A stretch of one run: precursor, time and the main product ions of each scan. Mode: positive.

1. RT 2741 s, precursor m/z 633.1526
90.979 -> I=3
158.964 -> I=20
226.953 -> I=100
227.955 -> I=3
258.199 -> I=2
294.941 -> I=7
355.069 -> I=3
357.064 -> I=3
362.928 -> I=10
633.154 -> I=98

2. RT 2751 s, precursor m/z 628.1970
223.064 -> I=54
225.043 -> I=22
285.011 -> I=16
297.082 -> I=15
299.062 -> I=44
355.072 -> I=100
356.071 -> I=40
357.069 -> I=23
359.030 -> I=30
371.101 -> I=24

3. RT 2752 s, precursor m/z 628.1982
223.065 -> I=68
224.064 -> I=13
225.046 -> I=14
285.010 -> I=16
299.064 -> I=23
355.072 -> I=100
356.071 -> I=41
357.070 -> I=19
359.028 -> I=14
371.100 -> I=17

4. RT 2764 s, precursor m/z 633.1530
158.964 -> I=33
226.951 -> I=100
227.954 -> I=6
250.255 -> I=4
294.940 -> I=11
356.067 -> I=4
362.932 -> I=7
430.912 -> I=6
631.422 -> I=4
633.145 -> I=92

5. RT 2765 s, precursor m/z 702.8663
158.964 -> I=12
226.950 -> I=100
227.956 -> I=8
228.959 -> I=4
294.937 -> I=13
343.122 -> I=3
362.924 -> I=27
393.174 -> I=3
430.910 -> I=6
498.910 -> I=3

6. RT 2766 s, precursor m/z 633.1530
90.978 -> I=4
158.965 -> I=31
211.206 -> I=2
226.952 -> I=100
227.957 -> I=4
294.938 -> I=10
362.929 -> I=4
626.743 -> I=2
631.469 -> I=4
633.151 -> I=53

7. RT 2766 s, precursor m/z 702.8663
158.966 -> I=19
159.976 -> I=3
226.952 -> I=100
227.956 -> I=11
294.941 -> I=20
295.944 -> I=5
331.193 -> I=3
362.926 -> I=13
430.914 -> I=9
592.402 -> I=3

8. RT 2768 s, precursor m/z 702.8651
90.978 -> I=5
158.965 -> I=25
159.966 -> I=3
226.952 -> I=100
227.958 -> I=10
294.940 -> I=24
295.946 -> I=4
362.925 -> I=22
363.922 -> I=4
430.914 -> I=10

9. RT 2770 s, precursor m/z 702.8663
158.964 -> I=14
226.951 -> I=100
227.954 -> I=11
294.938 -> I=20
295.941 -> I=3
334.875 -> I=3
362.925 -> I=19
405.277 -> I=3
430.914 -> I=10
498.896 -> I=5

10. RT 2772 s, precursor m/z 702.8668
134.965 -> I=3
158.964 -> I=20
226.952 -> I=100
227.955 -> I=10
228.960 -> I=3
294.940 -> I=16
362.927 -> I=14
430.916 -> I=6
431.903 -> I=4
498.906 -> I=4

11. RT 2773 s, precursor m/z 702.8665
90.976 -> I=4
158.963 -> I=16
172.791 -> I=3
226.951 -> I=100
227.169 -> I=3
227.952 -> I=6
294.938 -> I=16
362.925 -> I=15
363.931 -> I=7
430.910 -> I=5

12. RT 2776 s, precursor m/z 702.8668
158.965 -> I=18
226.879 -> I=3
226.952 -> I=100
227.954 -> I=9
228.950 -> I=4
267.995 -> I=3
294.940 -> I=25
305.292 -> I=3
362.924 -> I=20
430.914 -> I=12

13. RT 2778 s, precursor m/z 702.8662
158.964 -> I=21
160.962 -> I=3
195.066 -> I=3
226.951 -> I=100
227.954 -> I=7
294.939 -> I=21
297.069 -> I=2
362.925 -> I=14
393.072 -> I=2
430.916 -> I=5

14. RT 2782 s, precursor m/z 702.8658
158.965 -> I=14
226.953 -> I=100
227.955 -> I=9
282.060 -> I=3
294.942 -> I=13
362.928 -> I=16
363.946 -> I=6
364.946 -> I=3
430.919 -> I=5
498.898 -> I=4

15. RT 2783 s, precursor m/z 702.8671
97.031 -> I=2
145.955 -> I=2
158.964 -> I=13
159.971 -> I=2
226.953 -> I=100
227.956 -> I=5
294.940 -> I=34
362.925 -> I=26
430.914 -> I=6
566.897 -> I=3

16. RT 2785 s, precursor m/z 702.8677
143.105 -> I=3
158.966 -> I=37
159.966 -> I=5
226.953 -> I=100
227.958 -> I=6
242.929 -> I=3
294.941 -> I=14
295.945 -> I=4
362.929 -> I=22
430.911 -> I=7

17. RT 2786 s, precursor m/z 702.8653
158.966 -> I=13
159.969 -> I=4
226.952 -> I=100
227.956 -> I=9
228.961 -> I=5
294.938 -> I=23
362.928 -> I=18
363.929 -> I=4
364.932 -> I=4
430.921 -> I=10

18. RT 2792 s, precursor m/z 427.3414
158.963 -> I=22
167.050 -> I=4
226.951 -> I=6
311.287 -> I=2
357.144 -> I=3
385.258 -> I=3
425.297 -> I=3
427.338 -> I=100

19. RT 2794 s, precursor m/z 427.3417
90.977 -> I=8
158.963 -> I=14
168.070 -> I=4
226.952 -> I=8
359.221 -> I=4
427.338 -> I=100

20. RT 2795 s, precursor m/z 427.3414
111.120 -> I=4
149.048 -> I=4
158.966 -> I=21
226.954 -> I=6
311.286 -> I=3
425.324 -> I=2
427.340 -> I=100

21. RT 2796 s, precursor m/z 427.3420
90.976 -> I=7
158.965 -> I=28
167.053 -> I=5
189.013 -> I=5
226.950 -> I=4
311.301 -> I=4
385.197 -> I=4
385.234 -> I=3
425.302 -> I=2
427.339 -> I=100

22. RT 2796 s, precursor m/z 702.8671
158.965 -> I=23
226.952 -> I=100
227.956 -> I=6
231.219 -> I=3
294.940 -> I=15
295.954 -> I=5
362.927 -> I=20
430.912 -> I=7
431.924 -> I=4
469.296 -> I=3

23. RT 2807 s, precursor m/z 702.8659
158.965 -> I=15
215.143 -> I=3
226.030 -> I=3
226.952 -> I=100
227.955 -> I=7
228.956 -> I=5
294.941 -> I=18
295.940 -> I=3
362.928 -> I=24
430.921 -> I=8

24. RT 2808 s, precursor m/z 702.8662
158.966 -> I=10
160.966 -> I=3
226.953 -> I=100
227.259 -> I=3
227.957 -> I=8
228.964 -> I=6
294.940 -> I=25
362.929 -> I=26
430.915 -> I=7
569.308 -> I=3

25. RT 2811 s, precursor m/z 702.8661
158.966 -> I=17
188.962 -> I=3
226.953 -> I=100
227.954 -> I=6
228.956 -> I=10
294.940 -> I=22
295.943 -> I=5
362.928 -> I=25
430.914 -> I=5
566.302 -> I=3

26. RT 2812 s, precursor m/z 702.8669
158.965 -> I=16
212.028 -> I=2
226.953 -> I=100
228.956 -> I=3
294.941 -> I=25
301.219 -> I=4
316.187 -> I=2
362.927 -> I=18
430.918 -> I=6
498.913 -> I=3

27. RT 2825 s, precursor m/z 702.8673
158.964 -> I=23
226.953 -> I=100
227.955 -> I=3
228.959 -> I=3
294.940 -> I=19
320.262 -> I=3
362.926 -> I=29
363.932 -> I=3
430.914 -> I=11
498.899 -> I=4

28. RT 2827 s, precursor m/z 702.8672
133.085 -> I=4
158.964 -> I=28
159.973 -> I=4
226.952 -> I=100
227.955 -> I=5
294.938 -> I=31
362.928 -> I=22
363.926 -> I=4
364.938 -> I=4
430.918 -> I=7

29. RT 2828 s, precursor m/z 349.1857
348.165 -> I=5
349.184 -> I=100

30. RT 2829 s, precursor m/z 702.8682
137.129 -> I=3
158.965 -> I=16
159.967 -> I=5
226.951 -> I=100
227.957 -> I=6
294.940 -> I=20
296.941 -> I=5
333.210 -> I=5
362.926 -> I=20
430.911 -> I=7

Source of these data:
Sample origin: Pseudomonas aeruginosa
Instrument: maXis
Preparation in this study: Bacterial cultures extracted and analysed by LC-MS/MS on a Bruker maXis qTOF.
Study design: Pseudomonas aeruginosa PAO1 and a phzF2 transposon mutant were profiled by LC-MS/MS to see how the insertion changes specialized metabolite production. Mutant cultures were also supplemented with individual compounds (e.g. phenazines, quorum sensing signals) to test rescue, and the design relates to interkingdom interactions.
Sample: genotype: phzF2 transposon insertion mutant; strain: PAO1 phzF2 transposon mutant
Title: Paeruginosa PAO1 - PhzF2 metabolomics
